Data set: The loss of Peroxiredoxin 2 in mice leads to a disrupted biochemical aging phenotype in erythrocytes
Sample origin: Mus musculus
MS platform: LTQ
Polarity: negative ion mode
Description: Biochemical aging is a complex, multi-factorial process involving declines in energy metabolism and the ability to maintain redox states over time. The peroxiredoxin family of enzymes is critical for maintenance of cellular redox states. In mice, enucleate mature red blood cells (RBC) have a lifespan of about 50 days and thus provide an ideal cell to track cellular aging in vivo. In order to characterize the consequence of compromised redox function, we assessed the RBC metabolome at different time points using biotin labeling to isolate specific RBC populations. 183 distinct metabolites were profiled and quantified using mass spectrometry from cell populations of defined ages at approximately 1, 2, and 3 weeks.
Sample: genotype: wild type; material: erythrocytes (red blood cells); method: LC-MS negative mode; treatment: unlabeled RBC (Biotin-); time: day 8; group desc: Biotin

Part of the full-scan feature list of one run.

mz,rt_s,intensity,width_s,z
655.8,174,1.5e3,4,-
310.8,174,1.4e3,3,-
259.0,174,1.5e4,2,-
236.0,174,1.4e4,3,1
419.1,174,1.3e4,3,1
282.1,174,1.1e4,5,-
223.1,174,5.8e3,2,-
238.1,174,5.0e3,2,-
215.2,174,4.6e3,2,-
494.8,174,2.6e3,2,1
819.0,174,2.4e3,2,-
300.1,174,1.4e3,4,-
289.6,174,1.4e3,2,-
417.5,174,1.4e3,2,-
435.0,174,1.3e3,3,-
316.7,174,2.9e3,4,-
643.0,174,2.2e3,2,-
293.3,174,1.7e3,4,-
216.1,174,1.6e3,6,-
643.9,174,1.5e3,4,-
296.1,174,1.5e3,3,-
639.9,175,2.5e3,4,-
271.2,175,2.4e3,4,-
641.9,175,1.8e3,5,-
383.9,175,1.8e3,2,-
860.9,175,1.4e3,2,-
862.9,175,1.3e3,3,-
385.1,175,1.3e3,6,-
191.1,176,3.1e3,3,-
204.1,176,1.8e3,5,-
391.1,176,1.4e3,1,-
178.1,176,9.2e3,2,-
413.2,176,2.9e3,3,1
365.6,176,2.3e3,3,-
196.1,176,1.4e3,33,-
502.6,176,1.2e3,2,-
241.1,177,4.0e3,4,-
412.6,177,1.2e3,4,-
559.4,177,5.1e3,2,1
306.2,177,1.5e3,3,-
373.2,178,1.5e3,4,-
338.6,178,1.1e3,5,-
364.1,178,1.5e3,10,-
264.2,178,1.2e3,2,-
533.0,178,1.2e3,3,-
265.1,178,1.1e3,5,-
312.8,179,1.5e3,3,-
250.2,179,1.4e3,3,-
189.1,180,4.2e3,3,-
316.7,180,2.5e3,3,-
440.4,180,1.4e3,3,-
334.0,180,1.2e3,4,-
350.5,180,1.3e3,8,-
418.3,181,1.6e3,4,-
412.2,181,1.5e3,2,-
250.7,182,3.3e3,5,-
401.0,182,1.1e3,7,-
287.0,182,1.1e3,4,-
268.1,182,1.5e3,3,-
144.4,183,3.5e3,3,-
267.1,183,2.0e3,5,-
210.1,183,1.3e3,10,-
286.3,183,1.2e3,6,-
602.7,183,1.5e3,2,-
603.4,183,4.8e3,2,1
258.4,183,1.3e3,6,-
156.2,184,1.6e3,22,-
218.2,184,1.4e3,4,-
250.8,185,3.9e3,4,1
334.6,185,2.5e3,10,-
462.2,186,4.4e3,3,1
333.5,186,1.5e3,13,-
418.0,186,1.2e3,3,-
226.0,186,1.3e4,2,-
228.2,186,6.1e3,4,-
411.0,186,1.2e3,4,-
170.2,187,1.7e3,33,-
385.2,187,1.5e3,2,-
592.1,187,1.3e3,5,-
287.7,188,7.3e3,2,1
289.7,188,5.8e3,2,1
327.9,188,5.0e3,4,-
311.2,188,3.0e3,4,-
509.0,188,9.0e3,3,1
280.0,188,6.8e3,2,-
278.0,188,6.4e3,2,-
325.8,188,5.9e3,4,-
507.0,188,5.0e3,2,-
511.0,188,4.3e3,3,1
302.3,188,2.9e3,4,-
773.7,188,2.5e3,2,1
775.8,188,2.3e3,2,1
316.3,188,2.0e3,4,-
307.2,188,1.4e3,3,-
430.9,188,1.4e3,3,-
300.3,188,1.3e3,4,-
327.0,188,2.5e3,4,-
302.0,188,1.9e3,3,-
364.2,188,1.8e3,4,-
771.7,188,1.6e3,3,-
